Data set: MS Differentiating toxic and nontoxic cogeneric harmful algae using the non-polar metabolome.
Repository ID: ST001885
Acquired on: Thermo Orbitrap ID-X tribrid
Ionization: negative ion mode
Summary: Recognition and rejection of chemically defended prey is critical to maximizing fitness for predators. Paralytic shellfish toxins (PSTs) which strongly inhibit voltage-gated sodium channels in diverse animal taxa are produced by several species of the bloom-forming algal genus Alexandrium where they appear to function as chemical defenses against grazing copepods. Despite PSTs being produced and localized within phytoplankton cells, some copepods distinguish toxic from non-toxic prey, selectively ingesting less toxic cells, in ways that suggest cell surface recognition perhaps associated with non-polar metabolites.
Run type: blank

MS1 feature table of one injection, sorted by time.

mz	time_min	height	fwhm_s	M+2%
351.008	3.84	5.3e4	8	-
182.988	3.84	5.1e4	7	-
490.995	3.84	4.4e4	25	-
336.993	3.84	4.4e4	9	-
333.018	3.84	4.3e4	8	-
207.051	3.84	4.3e4	22	-
1116.544	3.84	4.3e4	4	-
401.042	3.84	4.0e4	22	-
368.999	3.85	6.7e4	10	-
1048.557	3.85	6.0e4	6	-
389.005	3.85	5.7e4	9	-
316.986	3.85	4.7e4	62	-
296.997	3.85	4.6e4	38	-
563.032	3.85	4.5e4	34	-
659.014	3.85	4.0e4	23	-
677.041	3.86	5.4e4	7	-
348.992	3.86	5.3e4	103	-
383.014	3.86	5.3e4	17	-
331.001	3.86	4.5e4	4	-
421.011	3.86	4.3e4	26	-
1012.238	3.87	9.2e4	4	-
555.006	3.87	7.1e4	7	-
173.435	3.87	6.2e4	34	-
735.605	3.87	5.2e4	3	-
413.005	3.87	4.6e4	42	-
647.051	3.87	4.6e4	109	-
631.040	3.87	4.5e4	23	-
567.007	3.87	4.2e4	16	-
753.104	3.87	4.1e4	7	-
347.013	3.87	4.0e4	51	-
495.045	3.87	4.0e4	19	-
1011.238	3.88	8.8e4	6	-
679.020	3.88	4.7e4	22	-
308.003	3.88	4.7e4	18	-
371.014	3.88	4.4e4	24	-
751.107	3.89	4.0e4	22	-
356.998	3.89	6.0e4	4	-
725.043	3.89	4.3e4	55	-
182.988	3.90	4.4e4	14	-
743.487	3.92	5.6e4	4	-
401.005	3.92	5.5e4	3	-
703.130	3.92	5.0e4	15	-
218.989	3.93	8.0e4	5	-
200.859	3.93	7.1e4	8	-
737.091	3.93	4.5e4	32	-
815.532	3.96	7.9e4	4	-
368.998	3.97	5.7e4	6	-
418.996	3.98	5.1e4	29	-
581.420	3.99	8.8e4	7	-
433.012	3.99	7.5e4	13	-
380.999	3.99	4.3e4	28	-
319.038	3.99	4.1e4	12	-
176.998	4.00	8.5e4	9	-
336.992	4.00	6.4e4	6	-
333.018	4.00	5.6e4	19	-
743.033	4.00	5.5e4	13	-
295.001	4.00	5.3e4	6	-
611.338	4.00	4.6e4	4	-
317.003	4.00	4.6e4	28	-
321.017	4.00	4.4e4	7	-
313.011	4.00	4.3e4	5	-
591.026	4.00	4.1e4	14	-
213.015	4.00	4.1e4	10	-
741.018	4.00	4.1e4	7	-
345.104	4.00	4.0e4	6	-
156.981	4.01	1.0e5	6	-
447.008	4.01	6.6e4	18	-
1318.317	4.01	5.0e4	3	-
513.036	4.01	4.3e4	4	-
495.009	4.01	4.2e4	71	-
356.998	4.02	5.1e4	3	-
619.427	4.02	4.6e4	4	-
223.020	4.02	4.3e4	13	-
567.007	4.02	4.2e4	61	-
255.027	4.02	4.0e4	6	-
305.023	4.03	7.6e4	8	-
173.435	4.03	7.5e4	21	-
223.029	4.03	7.1e4	4	-
314.078	4.03	5.6e4	3	-
298.996	4.03	5.0e4	19	-
645.035	4.03	4.6e4	10	-
433.048	4.03	4.2e4	9	-
509.025	4.03	4.1e4	3	-
1043.244	4.03	4.0e4	3	-
1051.250	4.04	1.1e5	3	104
194.989	4.04	9.5e4	9	-
1137.249	4.04	8.4e4	4	-
1116.140	4.04	7.9e4	4	-
339.008	4.04	6.6e4	15	-
387.097	4.04	6.4e4	4	-
1106.111	4.04	5.5e4	4	-
585.421	4.04	5.3e4	3	-
807.046	4.04	4.3e4	21	-
1366.980	4.04	4.3e4	42	-
503.015	4.04	4.1e4	25	-
1138.249	4.05	9.7e4	4	-
1114.142	4.05	6.8e4	4	-
1125.172	4.05	4.6e4	4	-
218.989	4.06	7.7e4	15	-
401.005	4.06	7.4e4	9	-
